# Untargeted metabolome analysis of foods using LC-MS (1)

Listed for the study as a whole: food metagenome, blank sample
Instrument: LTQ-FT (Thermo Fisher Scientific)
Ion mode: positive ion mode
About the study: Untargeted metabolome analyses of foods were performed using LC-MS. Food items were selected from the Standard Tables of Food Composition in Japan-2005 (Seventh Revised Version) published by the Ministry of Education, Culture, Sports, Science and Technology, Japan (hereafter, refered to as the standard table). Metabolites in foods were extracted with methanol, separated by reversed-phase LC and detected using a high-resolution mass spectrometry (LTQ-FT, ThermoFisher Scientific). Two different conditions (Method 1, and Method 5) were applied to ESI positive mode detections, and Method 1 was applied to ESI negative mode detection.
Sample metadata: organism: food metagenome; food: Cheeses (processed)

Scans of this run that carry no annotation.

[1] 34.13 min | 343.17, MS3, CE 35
[326.159,999]|[214.095,542]|[315.189,167]|[244.085,162]|[325.402,145]|[197.208,133]|[297.997,76]|[196.465,33]|[226.195,33]

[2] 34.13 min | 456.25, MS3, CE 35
[325.201,999]|[439.268,528]|[340.213,292]|[385.331,193]|[438.588,148]|[214.146,145]|[357.305,142]|[196.973,82]|[326.263,65]|[329.027,31]|[307.105,31]|[155.301,21]

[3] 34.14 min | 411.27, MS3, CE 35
[393.239,999]|[292.343,218]|[383.333,197]|[312.255,112]|[367.280,87]|[365.313,64]|[211.130,59]|[310.275,38]

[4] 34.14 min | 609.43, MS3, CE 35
[591.552,999]|[510.422,408]|[413.223,306]|[411.319,143]|[490.398,97]|[565.411,50]|[318.244,48]|[300.129,44]|[328.153,42]|[451.515,35]|[393.050,32]|[310.197,31]|[581.708,24]|[383.473,24]|[522.500,24]|[472.301,22]

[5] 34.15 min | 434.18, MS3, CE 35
[263.086,999]|[425.158,946]|[360.642,595]|[352.026,459]|[400.090,283]|[412.054,263]|[361.729,250]|[303.095,240]|[416.794,210]|[337.472,167]|[411.407,164]|[321.664,139]|[228.132,128]|[264.042,126]|[376.401,112]|[292.127,102]|[382.391,85]|[354.538,73]|[298.718,70]|[402.737,59]|[383.180,52]|[226.329,38]|[342.989,32]

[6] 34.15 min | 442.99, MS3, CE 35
[434.124,999]|[434.906,165]

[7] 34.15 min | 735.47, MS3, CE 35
[717.554,999]|[707.479,607]|[718.576,295]|[580.535,246]|[700.551,179]|[622.509,162]|[598.458,142]|[494.359,142]|[604.434,105]|[650.463,95]|[492.263,73]|[605.365,72]|[607.253,71]|[379.255,54]|[620.531,53]|[251.081,50]|[397.418,44]|[699.389,42]|[682.469,38]|[467.452,31]|[449.307,30]|[690.572,29]|[673.038,29]|[519.574,28]|[632.286,27]|[336.028,26]|[485.230,25]|[357.373,25]

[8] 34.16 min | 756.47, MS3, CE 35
[494.385,999]|[641.470,324]|[476.340,210]|[400.383,119]|[379.406,85]|[382.412,75]|[477.344,73]|[364.369,67]|[363.503,60]|[738.540,51]|[466.168,50]|[322.286,48]|[739.477,43]|[407.220,43]|[339.383,39]|[449.378,33]|[381.296,33]|[513.334,31]|[466.787,25]|[235.194,22]|[721.535,20]

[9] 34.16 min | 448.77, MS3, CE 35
[439.772,999]|[383.272,358]|[430.772,168]|[374.151,101]|[243.069,83]|[261.126,40]|[360.240,35]|[441.189,25]|[132.005,24]

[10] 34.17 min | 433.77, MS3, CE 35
[424.821,999]|[368.344,702]|[243.170,431]|[261.261,182]|[415.924,148]|[132.079,110]|[364.303,57]|[359.616,50]|[303.616,49]|[390.272,44]|[410.825,37]|[372.412,33]|[354.405,31]

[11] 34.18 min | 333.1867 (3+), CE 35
[434.171,999]|[442.997,592]|[378.921,525]|[263.109,462]|[318.074,406]|[425.758,357]|[321.595,331]|[494.425,296]|[434.951,224]|[368.196,216]|[359.829,194]|[242.085,128]|[605.399,124]|[354.328,88]|[416.672,77]|[312.007,75]|[327.214,69]|[426.548,65]|[495.470,61]|[312.935,59]|[368.848,52]|[622.461,43]|[257.175,42]|[400.214,41]|[369.855,41]|[350.889,37]|[354.987,37]|[357.198,36]

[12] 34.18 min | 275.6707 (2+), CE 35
[252.695,999]|[451.385,925]|[419.316,808]|[295.140,625]|[256.175,564]|[239.240,252]|[437.365,114]|[132.042,90]|[266.589,43]|[452.418,40]|[136.028,34]|[420.389,32]|[461.353,30]|[85.913,28]|[296.248,24]|[391.356,23]
